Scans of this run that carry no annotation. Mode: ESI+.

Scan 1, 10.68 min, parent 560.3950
Mass|Abund %
71.092|10
89.058|5
89.062|8
107.089|4
133.085|40
133.092|9
147.081|5
165.092|22
165.103|5
175.088|5
177.105|12
177.112|35
192.145|6
209.125|9
211.133|7
219.182|5
221.140|9
235.169|48
279.198|20
304.198|5
305.251|10
315.184|10
315.203|6
385.261|6
399.134|5
403.234|33
404.234|10
431.361|5
454.225|5
473.315|100
474.318|13
500.189|5
531.203|6
532.404|5
543.395|8
544.397|6

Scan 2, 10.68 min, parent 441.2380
Mass|Abund %
110.035|2
123.043|6
124.051|12
124.059|2
137.058|15
137.066|13
210.083|4
257.125|2
272.068|4
272.082|3
273.078|100
274.088|8
332.985|4

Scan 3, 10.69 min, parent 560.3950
Mass|Abund %
89.061|29
112.102|11
119.095|11
121.061|10
121.069|9
133.084|69
133.092|44
160.085|47
165.087|9
165.100|18
177.107|9
177.115|37
209.118|13
211.133|20
217.157|14
235.167|9
237.161|24
247.175|8
259.091|13
269.222|12
279.187|11
279.200|26
290.137|10
305.263|10
323.227|8
400.152|11
403.227|31
403.241|42
404.250|21
473.295|23
473.313|100
474.310|24
479.231|8
498.179|8
498.312|8
543.397|16

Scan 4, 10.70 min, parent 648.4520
Mass|Abund %
87.045|11
89.061|27
131.066|14
133.082|42
133.092|98
165.086|12
175.094|16
177.112|73
218.163|12
221.140|48
221.146|19
235.129|12
235.172|54
253.150|15
265.168|11
269.101|11
279.155|15
279.199|14
305.252|26
309.195|20
330.182|12
343.102|12
349.275|12
367.228|12
373.207|18
429.296|16
473.323|11
491.294|22
496.241|14
525.593|11
561.357|85
561.382|100
562.366|54
626.244|13
631.440|58
648.459|31

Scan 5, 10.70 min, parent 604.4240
Mass|Abund %
89.062|21
121.065|26
122.066|16
131.077|28
133.085|34
134.084|14
165.096|12
175.096|11
177.109|36
177.117|13
191.147|12
221.129|19
235.160|26
235.171|100
265.173|12
279.198|53
280.199|14
290.075|10
305.238|13
305.255|30
309.186|12
323.241|14
327.206|11
341.065|18
385.258|10
393.194|11
447.251|13
447.276|39
448.263|16
458.264|16
517.326|21
517.344|72
518.331|15
518.355|28
542.215|15
547.279|11

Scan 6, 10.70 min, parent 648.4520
Mass|Abund %
89.060|27
121.066|21
133.087|87
133.097|14
134.087|9
156.952|6
175.097|14
177.111|25
177.119|11
195.130|9
218.158|6
221.145|8
235.165|19
235.178|22
236.170|7
256.159|6
261.179|10
265.168|9
280.191|6
294.153|12
311.125|6
371.754|7
385.191|11
432.162|12
444.264|6
488.130|14
505.955|6
561.335|11
561.370|100
562.374|10
587.199|12
614.901|6
631.435|6
632.431|9
634.370|14
648.452|14

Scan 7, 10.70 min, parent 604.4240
Mass|Abund %
89.057|16
89.063|7
110.039|8
121.063|12
133.085|56
160.081|7
165.092|15
173.097|9
177.118|24
209.112|10
210.093|7
210.132|7
211.128|10
215.118|12
221.134|16
235.153|6
235.168|44
261.193|16
279.194|37
305.230|14
315.181|8
349.230|8
349.269|7
349.294|12
350.279|7
359.211|14
373.210|10
447.258|41
473.317|10
516.373|7
517.334|100
518.336|13
543.146|7
589.420|13
602.578|8
604.428|16

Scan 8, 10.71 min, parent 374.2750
Mass|Abund %
95.085|31
98.918|31
99.082|44
107.085|31
120.048|31
136.087|32
166.036|42
188.152|42
205.078|36
207.037|31
243.913|69
255.180|100
256.867|31
257.219|31
265.846|58
289.144|31
298.123|97
301.173|36
333.161|31
333.236|76
348.146|42
374.276|34

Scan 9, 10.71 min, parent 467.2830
Mass|Abund %
89.059|49
130.066|65
135.091|59
148.092|39
167.071|42
177.121|57
240.180|33
286.160|36
310.206|47
344.171|34
383.131|49
385.181|100
406.148|40
407.289|39
432.901|67
464.752|49

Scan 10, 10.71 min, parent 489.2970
Mass|Abund %
91.058|34
129.020|31
133.090|60
145.056|33
150.003|45
158.062|41
173.093|41
174.119|33
177.111|41
181.125|36
235.127|45
244.112|34
262.152|34
276.122|53
284.103|52
294.111|67
295.054|31
305.251|40
323.202|62
331.129|36
331.214|45
339.084|41
342.012|45
349.655|31
365.231|74
386.309|34
389.180|31
404.278|38
406.215|31
421.495|53
423.699|34
427.327|100
430.210|33
431.264|91
431.340|67
433.987|38

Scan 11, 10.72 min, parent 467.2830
Mass|Abund %
133.085|44
159.071|36
277.944|46
304.273|35
348.697|36
385.177|100
386.174|41
431.905|43

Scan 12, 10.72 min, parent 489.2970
Mass|Abund %
83.093|81
121.074|62
123.083|36
130.065|77
133.089|53
164.133|45
181.054|49
188.921|38
216.921|38
222.132|45
224.105|74
246.087|51
249.052|38
249.121|62
261.189|100
288.890|59
329.676|47
345.850|38
359.187|51
366.809|49
386.289|45
387.144|74
390.247|94
405.323|42
407.153|38
431.265|60
442.746|40
443.190|38
444.217|40
445.128|55
450.197|38
458.212|55
461.222|38
471.208|38
472.337|40

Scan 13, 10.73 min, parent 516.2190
Mass|Abund %
101.058|2
130.066|3
135.078|3
145.059|3
160.075|12
207.100|2
234.092|14
241.127|5
243.093|9
244.091|6
244.110|9
245.105|7
245.116|8
245.140|5
246.119|2
257.112|5
260.090|3
264.136|2
275.120|39
276.122|4
352.170|3
354.151|21
355.145|3
355.166|3
356.166|100
357.176|25
368.163|11
381.182|2
471.184|2
485.213|5
485.232|5

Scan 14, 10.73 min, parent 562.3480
Mass|Abund %
97.067|43
107.964|37
131.075|37
151.089|55
160.072|39
160.085|41
165.092|43
166.051|37
210.056|52
232.903|57
243.159|43
263.166|50
276.179|41
299.881|45
300.054|45
331.211|36
353.112|63
400.192|54
401.351|43
403.213|55
423.749|70
426.958|39
428.180|79
433.904|59
449.132|100
469.295|50
473.224|36
482.116|37
484.309|39
499.270|63
503.277|39
503.377|36
518.325|43
531.208|71
545.379|59

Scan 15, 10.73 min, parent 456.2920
Mass|Abund %
117.089|21
129.146|19
154.081|25
178.024|17
200.214|73
202.077|19
217.112|60
229.113|50
232.249|20
275.113|100
276.128|26
283.265|19
289.147|24
289.993|19
310.184|17
319.200|41
321.149|30
327.077|19
329.198|18
336.128|18
337.234|19
349.124|23
357.140|17
374.035|24
374.272|22
391.276|22
409.269|19
415.260|18
426.138|21

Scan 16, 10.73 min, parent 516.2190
Mass|Abund %
130.063|8
135.077|6
135.084|6
160.075|10
160.083|15
160.091|8
211.132|10
234.092|31
241.120|9
243.089|15
243.102|10
244.092|8
244.106|30
245.103|21
245.112|38
257.106|12
260.094|8
260.106|10
264.148|7
275.112|50
275.122|83
276.122|41
352.163|7
354.147|31
354.164|10
355.144|11
356.158|100
356.170|97
357.167|44
357.186|10
368.175|8
453.244|6
470.207|9
484.211|6
485.219|20
486.233|6

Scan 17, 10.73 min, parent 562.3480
Mass|Abund %
95.070|43
137.134|43
221.088|43
235.211|68
300.118|57
303.193|55
304.048|55
325.082|57
358.778|41
359.218|64
372.091|48
385.151|41
396.751|52
415.303|59
416.121|50
422.740|73
423.182|50
428.301|52
434.384|50
436.141|45
439.814|68
448.974|45
457.866|52
459.246|45
460.182|41
462.098|45
468.274|48
471.362|66
491.331|45
499.178|61
499.193|91
500.186|41
501.234|100
519.430|89
532.145|59

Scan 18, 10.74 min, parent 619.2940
Mass|Abund %
160.058|35
160.077|65
174.054|31
266.085|42
267.116|35
271.132|35
277.067|35
279.075|32
314.180|39
320.100|56
320.153|39
336.370|39
339.874|32
367.123|35
373.164|69
376.251|31
388.114|31
392.795|31
393.051|37
402.144|31
405.271|34
428.137|31
441.166|39
444.123|32
454.110|40
472.181|35
505.790|34
524.681|40
536.837|32
544.378|48
557.356|65
559.396|44
578.297|42
588.187|34
590.327|100
611.553|32

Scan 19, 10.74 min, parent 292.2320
Mass|Abund %
69.073|28
93.069|58
109.070|43
109.102|33
121.104|100
123.077|29
126.091|50
126.104|49
133.031|57
149.126|29
153.067|35
175.014|37
179.111|32
180.140|51
195.977|32
211.073|29
211.186|32
220.109|50
220.171|33
221.086|35
222.127|57
223.074|29
231.102|35
235.139|31
236.209|42
249.157|57
252.060|33
263.088|32
263.169|58
264.181|32
277.097|29
277.116|35
277.138|36
277.146|33
277.165|50
278.094|33

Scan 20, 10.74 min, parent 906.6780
Mass|Abund %
59.048|4
117.092|19
130.067|3
159.143|5
173.081|5
175.135|62
233.175|18
291.199|4
291.214|6
291.224|5
317.225|3
349.259|8
349.279|5
350.281|10
355.061|3
368.273|3
407.299|8
407.317|3
523.382|6
542.081|3
574.367|4
613.343|4
614.232|11
640.470|4
711.638|4
773.571|3
836.763|5
846.386|3
858.468|4
877.283|4
889.612|4
889.660|17
890.659|21
891.997|5
898.126|5
906.682|100

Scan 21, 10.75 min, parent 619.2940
Mass|Abund %
117.088|24
144.075|26
160.070|26
160.078|71
175.118|27
187.070|30
199.106|100
254.137|79
255.140|27
284.165|24
288.245|29
314.200|26
368.124|31
404.201|26
408.121|24
439.225|27
440.171|24
452.373|23
472.173|33
475.339|24
477.283|38
481.286|23
482.198|27
499.364|40
499.380|23
503.291|54
512.289|33
525.181|27
527.154|27
545.420|28
557.264|39
558.368|26
559.218|48
571.301|49
585.864|57
602.474|38

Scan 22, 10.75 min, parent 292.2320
Mass|Abund %
67.054|28
79.057|36
80.061|27
81.072|46
83.082|20
90.972|26
95.088|27
110.107|26
111.108|20
114.093|26
121.100|20
154.126|23
157.012|31
159.043|32
180.136|48
192.138|25
207.111|22
210.103|20
210.193|23
211.066|29
211.189|29
234.150|23
236.206|27
243.062|21
248.139|22
248.150|61
249.156|100
251.045|76
251.054|53
252.051|23
262.169|25
262.250|22
263.075|21
263.164|22
276.157|43
286.822|20

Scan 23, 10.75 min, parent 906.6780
Mass|Abund %
59.048|6
95.083|7
96.924|7
97.071|13
115.074|8
117.092|96
118.096|7
175.133|87
175.144|14
231.159|8
233.172|13
233.180|13
234.191|10
287.106|8
292.233|16
318.762|11
319.158|20
349.257|25
374.328|15
407.312|23
514.278|7
566.281|10
678.097|11
721.260|8
759.036|11
783.958|7
802.493|11
809.330|7
824.945|12
837.495|9
846.394|11
889.625|24
889.654|22
892.950|11
906.665|78
906.691|100

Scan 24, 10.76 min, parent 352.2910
Mass|Abund %
67.050|15
67.057|11
77.036|12
79.054|13
81.070|31
81.077|40
83.053|11
93.070|27
95.088|100
97.066|13
97.106|23
100.122|14
107.087|54
109.103|97
111.116|11
115.086|10
119.087|23
121.102|18
123.045|16
123.125|25
149.132|18
150.145|16
161.140|25
173.136|12
175.147|18
177.131|11
179.146|14
187.150|13
195.173|10
209.154|13
225.191|13
311.234|17
311.254|24
317.296|19
334.325|21
352.295|100

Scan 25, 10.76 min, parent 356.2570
Mass|Abund %
107.059|74
109.103|33
112.114|62
115.060|54
121.064|41
135.081|33
135.121|100
136.084|31
145.052|30
155.014|38
160.070|52
179.104|39
181.067|33
190.159|30
205.116|92
220.074|36
222.103|33
223.096|48
229.192|31
237.110|39
241.125|52
265.111|41
271.198|33
296.885|33
315.251|64
338.297|30
352.868|30

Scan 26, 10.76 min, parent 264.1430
Mass|Abund %
69.035|34
91.055|24
97.056|20
107.088|19
124.995|19
138.070|47
140.070|23
140.930|45
142.075|71
165.109|41
181.097|24
183.018|21
194.092|21
196.113|23
196.972|19
204.079|43
205.098|22
207.110|20
208.104|44
208.116|82
209.134|19
209.192|20
221.138|58
222.126|100
222.137|52
223.134|39
223.992|24
234.124|22
235.129|44
235.149|27
236.142|36
236.151|23
247.049|20
247.087|40
249.151|30
250.164|23

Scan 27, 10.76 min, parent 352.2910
Mass|Abund %
77.042|8
79.060|15
81.070|20
91.054|9
92.063|10
93.075|8
95.086|100
95.094|28
98.965|11
99.082|9
105.067|7
107.081|8
107.086|8
107.095|10
109.101|36
109.110|9
121.104|22
123.123|14
124.119|16
131.090|8
133.102|21
135.115|15
137.130|9
147.121|19
149.139|10
153.125|15
153.135|11
163.148|14
225.200|15
252.881|10
266.231|8
271.009|9
294.238|8
317.286|10
335.223|8
352.292|17

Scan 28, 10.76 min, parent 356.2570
Mass|Abund %
55.054|47
84.041|40
95.091|60
97.100|34
98.957|40
107.089|38
115.069|36
121.108|53
131.065|34
140.057|40
146.106|49
151.019|47
157.104|38
167.063|34
178.073|42
184.879|43
190.910|38
213.068|66
218.037|49
219.089|45
219.166|38
229.104|34
255.870|100
259.113|98
275.202|47
283.026|66
287.210|40
301.184|43
315.297|55
315.311|43
316.288|45
336.033|45
340.117|40
340.134|42
350.773|49

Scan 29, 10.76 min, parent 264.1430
Mass|Abund %
69.073|18
81.067|35
95.092|17
109.068|25
116.929|19
138.910|29
147.068|16
147.117|18
168.066|16
178.071|16
179.090|21
182.113|85
192.091|22
193.089|64
194.097|20
200.121|16
206.093|16
207.098|77
208.112|100
209.110|17
220.106|46
220.119|76
221.115|33
221.128|23
222.122|40
222.133|68
223.131|17
234.132|24
235.057|16
235.135|35
235.145|25
248.055|21
248.157|24
249.156|91
250.144|18
250.162|24

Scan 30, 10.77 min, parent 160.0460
Mass|Abund %
74.019|5
75.024|4
77.044|7
89.037|15
89.044|3
90.047|41
101.037|7
101.043|13
102.046|28
104.050|4
116.046|3
117.056|100
118.059|11
118.077|5
119.088|4
128.051|26
128.067|4
129.055|21
129.062|14
130.060|17
144.038|10
144.081|7
145.051|20
145.061|14

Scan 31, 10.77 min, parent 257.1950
Mass|Abund %
79.056|31
91.056|47
92.056|24
94.070|18
94.079|18
95.083|37
105.076|46
109.097|25
109.109|100
116.113|31
117.063|42
119.084|78
119.091|18
121.103|22
129.056|20
133.099|52
133.112|22
135.126|40
159.119|75
159.124|39
161.132|36
163.150|21
188.154|35
200.139|20
201.165|46
201.176|70
202.154|19
211.052|19
211.064|99
213.120|19
216.131|19
217.069|22
228.093|18
230.102|38
243.108|36
255.088|31

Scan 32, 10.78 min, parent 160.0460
Mass|Abund %
70.992|5
77.042|9
89.040|12
90.045|16
101.036|4
101.045|5
102.036|4
102.047|20
103.042|4
105.071|9
116.054|23
117.056|100
119.092|5
119.999|4
128.048|30
128.058|17
129.057|23
129.065|7
130.061|16
130.077|4
132.073|4
132.089|6
133.062|4
144.039|4
144.065|8
145.050|20
146.057|7

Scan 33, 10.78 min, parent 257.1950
Mass|Abund %
67.055|12
79.059|23
80.058|16
97.095|13
104.108|15
105.072|30
107.086|22
109.102|23
119.084|30
121.101|21
122.107|32
127.057|15
128.044|14
128.060|29
131.171|21
132.092|17
133.102|100
133.111|31
135.125|32
144.097|15
145.107|23
147.129|33
149.133|35
158.109|14
159.114|29
161.132|45
167.097|17
171.122|13
175.158|16
183.056|20
186.146|13
201.165|44
212.113|16
240.086|21
242.090|29
255.094|26

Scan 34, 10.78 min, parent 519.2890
Mass|Abund %
130.044|8
156.105|11
209.087|8
218.077|14
218.121|11
249.171|10
251.167|9
255.105|8
259.239|10
277.214|8
282.057|9
287.124|9
293.044|21
315.117|8
331.164|10
332.111|8
349.149|13
362.057|9
362.126|9
371.277|9
397.132|35
398.142|21
401.652|9
415.154|15
428.835|9
432.408|8
438.154|100
438.184|15
439.166|14
457.405|8
473.322|9
488.083|11
497.319|22
497.795|9
501.377|10
519.293|68

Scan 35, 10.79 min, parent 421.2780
Mass|Abund %
111.022|4
119.089|6
121.097|4
142.970|9
144.040|4
146.987|4
149.131|6
156.977|4
174.051|4
185.016|4
189.132|10
193.100|4
206.155|4
219.042|5
234.191|5
235.174|7
236.165|6
250.175|17
250.188|4
251.183|9
259.089|10
267.076|6
296.096|5
306.168|11
317.295|16
340.966|8
348.135|5
371.141|13
374.305|100
375.296|9
375.313|21
381.181|8
385.269|4
389.187|4
390.301|10
391.212|5

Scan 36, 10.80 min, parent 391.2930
Mass|Abund %
91.038|4
103.054|4
121.097|2
160.068|3
164.934|3
196.115|5
219.890|4
223.856|3
229.152|3
231.104|3
263.009|2
265.864|2
278.137|2
289.139|3
306.172|4
309.173|3
322.164|4
331.025|3
333.281|100
334.266|3
334.277|4
343.020|4
349.173|3
350.210|3
350.242|2
359.158|3
374.307|3
391.291|19

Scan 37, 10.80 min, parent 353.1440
Mass|Abund %
67.030|7
80.023|5
81.073|6
112.117|5
128.975|7
133.058|5
144.081|5
149.092|5
157.096|5
159.033|5
159.121|5
161.047|11
163.116|10
163.145|5
171.003|10
179.139|6
189.017|100
190.014|5
206.085|7
207.176|6
207.211|5
223.129|5
241.118|5
259.995|8
260.147|5
267.078|9
271.086|20
271.101|24
271.135|7
272.104|6
280.105|8
285.250|5
289.034|6
289.129|6
313.221|22
313.262|7

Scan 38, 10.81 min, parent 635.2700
Mass|Abund %
160.079|91
184.088|38
252.191|31
280.268|31
288.194|42
305.230|40
305.250|31
306.255|55
321.070|38
325.306|37
335.075|45
339.130|40
351.031|51
353.164|31
385.186|100
392.318|52
407.205|32
426.220|78
433.313|45
435.100|97
443.193|32
446.262|48
458.235|38
460.249|37
460.385|45
467.232|54
490.853|40
524.282|34
563.418|38
572.142|40
593.866|38
604.273|32
605.268|32
617.417|34
618.307|32
618.378|42

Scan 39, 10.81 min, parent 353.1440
Mass|Abund %
57.072|6
81.072|13
83.087|22
97.074|6
97.103|6
107.022|6
108.970|6
112.027|7
123.076|11
131.087|9
135.111|7
140.150|10
149.133|6
151.120|18
159.094|11
167.147|6
171.002|13
171.010|15
189.014|32
189.021|100
190.017|6
193.082|7
221.078|7
237.069|6
239.127|7
243.157|7
262.185|8
265.150|9
268.133|7
271.094|22
271.111|22
272.100|11
276.089|12
279.149|8
310.077|7
336.330|7

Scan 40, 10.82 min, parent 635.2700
Mass|Abund %
121.100|31
125.018|30
154.079|29
175.116|33
175.136|29
184.101|59
213.110|29
269.112|67
282.083|37
305.250|100
323.164|33
333.214|30
334.143|31
334.236|93
400.195|41
413.151|33
420.858|36
441.242|36
453.346|34
462.189|34
467.187|33
477.136|40
484.276|33
505.258|37
505.334|34
517.096|59
521.241|36
529.925|33
558.278|43
562.349|46
574.208|37
575.346|51
580.807|33
602.324|40
605.273|30
606.403|46

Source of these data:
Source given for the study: cover crops
Preparation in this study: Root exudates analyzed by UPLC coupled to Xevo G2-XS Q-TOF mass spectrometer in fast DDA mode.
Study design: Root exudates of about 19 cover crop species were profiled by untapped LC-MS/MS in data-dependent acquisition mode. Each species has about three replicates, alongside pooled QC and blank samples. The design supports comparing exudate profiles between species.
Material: root exudate
Dataset: CoverCrop RootExudates LCMS/MS DDA
